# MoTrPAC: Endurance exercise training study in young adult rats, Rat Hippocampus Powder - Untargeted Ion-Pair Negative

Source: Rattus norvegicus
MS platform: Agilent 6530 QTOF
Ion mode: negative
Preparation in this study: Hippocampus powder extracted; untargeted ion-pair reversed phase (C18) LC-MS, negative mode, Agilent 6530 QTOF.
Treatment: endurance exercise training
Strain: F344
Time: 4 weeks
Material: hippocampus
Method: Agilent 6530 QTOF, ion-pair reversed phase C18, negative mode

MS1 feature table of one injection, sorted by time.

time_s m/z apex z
579 810.050 3.1e3 1
579 856.069 3.0e3 -
579 275.017 1.9e3 -
579 662.050 1.7e3 -
579 547.001 1.5e3 -
579 1183.076 1.4e3 -
579 961.085 1.4e3 -
579 832.030 1.3e3 -
579 941.101 1.2e3 -
580 718.041 3.7e3 1
580 917.124 1.6e3 1
580 639.044 1.6e3 -
580 939.106 1.5e3 -
580 709.033 1.4e3 -
580 1106.072 1.4e3 -
580 146.966 1.3e3 -
580 325.071 1.2e3 -
581 1045.051 3.9e3 1
581 1130.074 3.9e3 1
581 135.030 3.4e3 -
581 801.079 2.7e3 1
581 968.043 2.2e3 -
581 740.022 1.8e3 -
581 990.024 1.8e3 -
581 963.075 1.6e3 1
581 138.971 1.6e3 -
581 694.001 1.5e3 -
581 823.054 1.5e3 1
581 1067.035 1.4e3 -
581 845.036 1.1e3 -
582 1108.092 4.6e3 1
582 464.000 3.0e3 1
582 672.021 2.4e3 -
582 1152.055 2.0e3 1
582 358.056 1.4e3 -
582 1137.025 1.1e3 -
583 868.002 4.8e3 -
583 929.007 3.6e3 1
583 678.097 3.1e3 1
583 950.991 1.6e3 -
583 790.079 1.4e3 -
583 985.002 1.2e3 -
583 591.093 1.1e3 -
583 1069.073 1.1e3 -
584 504.078 3.5e3 1
584 526.996 2.6e3 -
584 682.128 1.9e3 -
584 806.998 1.9e3 1
584 889.982 1.8e3 -
584 628.010 1.8e3 -
584 548.979 1.3e3 -
584 649.991 1.2e3 -
584 424.977 1.2e3 -
584 632.997 1.1e3 -
585 184.985 2.0e3 -
585 1026.974 1.1e3 -
586 195.993 1.6e3 -
586 369.275 1.4e3 -
586 1004.990 1.1e3 -
587 827.046 2.6e3 -
587 539.985 2.0e3 -
587 137.038 1.7e3 -
587 928.057 1.6e3 -
587 708.142 1.6e3 -
587 561.968 1.5e3 -
587 681.916 1.4e3 -
587 939.068 1.3e3 -
588 605.108 4.6e3 1
588 959.984 3.0e3 -
588 938.004 1.9e3 -
588 282.953 1.5e3 -
589 306.077 3.4e3 -
589 61.989 3.1e3 -
589 696.144 3.0e3 1
589 59.015 2.3e3 -
589 882.032 2.2e3 -
589 1180.031 1.5e3 -
589 529.122 1.1e3 -
590 96.961 4.4e3 -
590 1107.142 3.7e3 1
590 1146.046 2.8e3 -
590 806.049 2.8e3 -
590 1129.121 2.3e3 -
590 1068.120 1.9e3 -
590 771.075 1.5e3 -
591 1048.078 4.3e3 1
591 1104.048 4.2e3 1
591 782.014 3.4e3 1
591 641.205 2.1e3 -
591 768.100 1.8e3 -
591 1126.049 1.7e3 -
591 1102.080 1.4e3 -
591 847.137 1.3e3 -
591 742.990 1.1e3 -
592 798.935 4.4e3 -
592 1169.094 2.4e3 1
592 1042.059 2.3e3 -
592 1160.913 2.0e3 -
592 820.917 1.5e3 -
592 1045.137 1.2e3 -
